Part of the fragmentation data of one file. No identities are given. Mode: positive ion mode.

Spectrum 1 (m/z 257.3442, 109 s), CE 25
small, ≤ 8 % | 57.0708, 71.0863, 81.0342, 88.0763, 89.0603, 133.0859, 134.0893, 161.0795, 240.1521
medium, 8–33 % | 145.0495, 183.1016
large, > 33 % | 99.0445, 127.0391

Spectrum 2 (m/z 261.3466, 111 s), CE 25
large, > 33 % | 57.0708, 243.2104

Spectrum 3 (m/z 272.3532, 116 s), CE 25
small, ≤ 8 % | 57.0707, 71.0863, 86.0606, 87.0446, 119.0857, 158.0204, 186.0517, 212.2371, 230.2193, 255.1588, 255.2315
medium, 8–33 % | 100.0761, 214.0829
large, > 33 % | 254.2476

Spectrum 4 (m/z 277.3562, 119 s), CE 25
small, ≤ 8 % | 95.0860, 175.1117, 201.1274, 259.1690
medium, 8–33 % | 57.0708, 157.0496, 159.1169, 161.0961, 165.0547, 179.1066, 183.1168, 203.1065
large, > 33 % | 221.1171, 235.1691

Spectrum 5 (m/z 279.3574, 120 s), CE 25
small, ≤ 8 % | 119.0494, 167.0339, 205.0859, 223.0963
medium, 8–33 % | 57.0708
large, > 33 % | 149.0233

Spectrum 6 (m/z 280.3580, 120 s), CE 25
small, ≤ 8 % | 58.0741, 81.0705, 95.0860, 101.0601, 119.0494, 163.1117, 167.0338, 168.0372, 206.0892, 245.2263, 263.2368
medium, 8–33 % | 57.0708
large, > 33 % | 149.0233, 150.0267

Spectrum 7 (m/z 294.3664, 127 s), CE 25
small, ≤ 8 % | 120.9097, 157.0495, 165.0546, 175.1117, 178.9149, 179.1066, 194.9827, 235.1691, 238.1436
medium, 8–33 % | 57.0707, 161.0960, 277.1797
large, > 33 % | 203.1065, 221.1171

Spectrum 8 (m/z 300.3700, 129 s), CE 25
small, ≤ 8 % | 87.0446, 107.0706, 151.0965, 195.1227, 221.1383, 239.1487, 282.2789
medium, 8–33 % | 177.1121
large, > 33 % | 89.0603, 133.0860, 283.1750

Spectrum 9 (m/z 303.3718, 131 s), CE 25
large, > 33 % | 57.0708, 71.0863, 81.0705, 89.0425, 95.0860, 102.0918, 107.0859, 109.1015, 121.1014, 123.1170, 171.0139, 215.1794, 257.2262, 285.2211

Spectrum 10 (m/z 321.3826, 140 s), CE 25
small, ≤ 8 % | 321.2404, 321.3152
large, > 33 % | 321.1308

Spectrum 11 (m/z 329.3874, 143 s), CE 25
small, ≤ 8 % | 57.0707, 71.0863, 73.0291, 85.1018, 98.9846, 119.0494, 150.0549, 161.0266
medium, 8–33 % | 89.0061, 115.0215
large, > 33 % | 55.0187, 143.0161

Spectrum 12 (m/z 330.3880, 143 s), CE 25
small, ≤ 8 % | 57.0708, 73.0291, 90.0094, 161.0266, 175.0965, 263.1487
medium, 8–33 % | 56.0221, 87.0446, 89.0061, 115.0215, 116.0248
large, > 33 % | 55.0187, 143.0161, 144.0194

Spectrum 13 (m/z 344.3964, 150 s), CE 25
small, ≤ 8 % | 87.0447, 107.0706, 145.1012, 221.1382, 239.1488, 283.1750
medium, 8–33 % | 177.1122
large, > 33 % | 89.0603, 133.0860, 327.2012

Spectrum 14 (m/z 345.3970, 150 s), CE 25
small, ≤ 8 % | 59.0613, 89.0062, 105.0009, 107.0707, 177.1122, 178.1155, 240.1521, 284.1782, 327.2014
medium, 8–33 % | 90.0636, 133.0860, 134.0894
large, > 33 % | 89.0603, 328.2046

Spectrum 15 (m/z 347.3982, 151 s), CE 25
small, ≤ 8 % | 57.0708, 71.0863, 85.1018, 89.0603, 133.0318, 179.0372
medium, 8–33 % | 73.0292, 115.0215, 161.0267, 179.9936, 329.2142
large, > 33 % | 55.0187, 89.0061, 143.0162

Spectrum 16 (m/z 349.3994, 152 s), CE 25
large, > 33 % | 55.0187, 91.0019, 133.0649, 145.0119, 314.2768

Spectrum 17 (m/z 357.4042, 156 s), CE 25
small, ≤ 8 % | 57.0708, 87.0447, 89.0603, 101.0601, 115.0393, 133.0860, 221.1172, 228.1230, 265.2525, 266.1749, 287.0062
medium, 8–33 % | 91.0579, 237.1120
large, > 33 % | 119.0494

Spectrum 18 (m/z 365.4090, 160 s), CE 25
small, ≤ 8 % | 365.2662
large, > 33 % | 365.1571

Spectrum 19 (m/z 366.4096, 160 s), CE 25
large, > 33 % | 133.0649, 181.0858

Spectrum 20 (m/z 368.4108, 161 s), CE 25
medium, 8–33 % | 351.2374, 351.2729
large, > 33 % | 57.0708, 59.0612, 60.0816, 71.0863, 87.0446, 89.0603, 101.0601, 113.0600, 130.1592, 133.0860, 157.1223, 351.2009

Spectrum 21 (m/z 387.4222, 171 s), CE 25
small, ≤ 8 % | 69.0343, 83.0498, 85.0290, 87.0446, 93.0704, 113.0600, 121.0650, 131.0704, 175.0155, 249.1120, 267.1225, 331.1302
medium, 8–33 % | 119.0494
large, > 33 % | 105.0703

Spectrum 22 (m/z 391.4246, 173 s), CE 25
small, ≤ 8 % | 89.0603, 135.0805, 187.0753, 215.0701, 251.0466, 279.1589, 289.1432, 317.1382, 373.2736
medium, 8–33 % | 57.0708, 71.0863, 167.0339, 355.2628
large, > 33 % | 149.0233

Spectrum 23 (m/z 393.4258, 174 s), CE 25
large, > 33 % | 71.0863, 83.0862, 95.0861, 109.1016, 149.0233, 150.0267

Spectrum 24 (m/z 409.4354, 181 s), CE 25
large, > 33 % | 409.1832

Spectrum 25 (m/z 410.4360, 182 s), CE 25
large, > 33 % | 199.1328, 343.1942, 357.2785, 393.3724

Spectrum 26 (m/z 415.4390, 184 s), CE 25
small, ≤ 8 % | 69.0342, 89.0602, 107.0859, 133.0648, 133.0859, 135.0804
large, > 33 % | 119.0857

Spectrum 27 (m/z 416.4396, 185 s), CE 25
small, ≤ 8 % | 69.0343, 73.0291, 89.0603, 91.0548, 99.0445, 107.0859, 133.0648, 133.0859, 135.0805, 136.0838, 177.1121, 399.2223
large, > 33 % | 119.0858, 120.0891

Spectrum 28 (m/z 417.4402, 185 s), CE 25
small, ≤ 8 % | 59.0613, 73.0292, 89.0603, 107.0859, 133.0860, 135.0805, 136.0839, 241.0857, 269.0807, 305.1300, 361.1925
medium, 8–33 % | 121.0925
large, > 33 % | 119.0858, 120.0891

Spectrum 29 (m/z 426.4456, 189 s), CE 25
small, ≤ 8 % | 81.0705, 87.0446, 89.0603, 95.0860, 133.0860, 147.1168, 213.1636, 215.1277, 319.2419
medium, 8–33 % | 159.1168, 337.2522, 391.2839
large, > 33 % | 355.2628, 373.2734

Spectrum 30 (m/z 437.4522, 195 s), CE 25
large, > 33 % | 57.0708, 89.0603, 187.0754, 191.0702, 215.0702, 219.0651, 233.0807, 235.0964, 261.0757, 263.0913, 289.1430, 307.0808, 325.0917, 363.2163

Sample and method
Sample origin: Mus musculus
Acquired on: Thermo Q Exactive Plus Orbitrap
Sample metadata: treatment: 50 nm polystyrene nanoplastic; dose: 100 mg/kg body weight weekly; time: 12 weeks; material: liver; sample source: Liver; chromatography: None (Direct infusion)
Dataset: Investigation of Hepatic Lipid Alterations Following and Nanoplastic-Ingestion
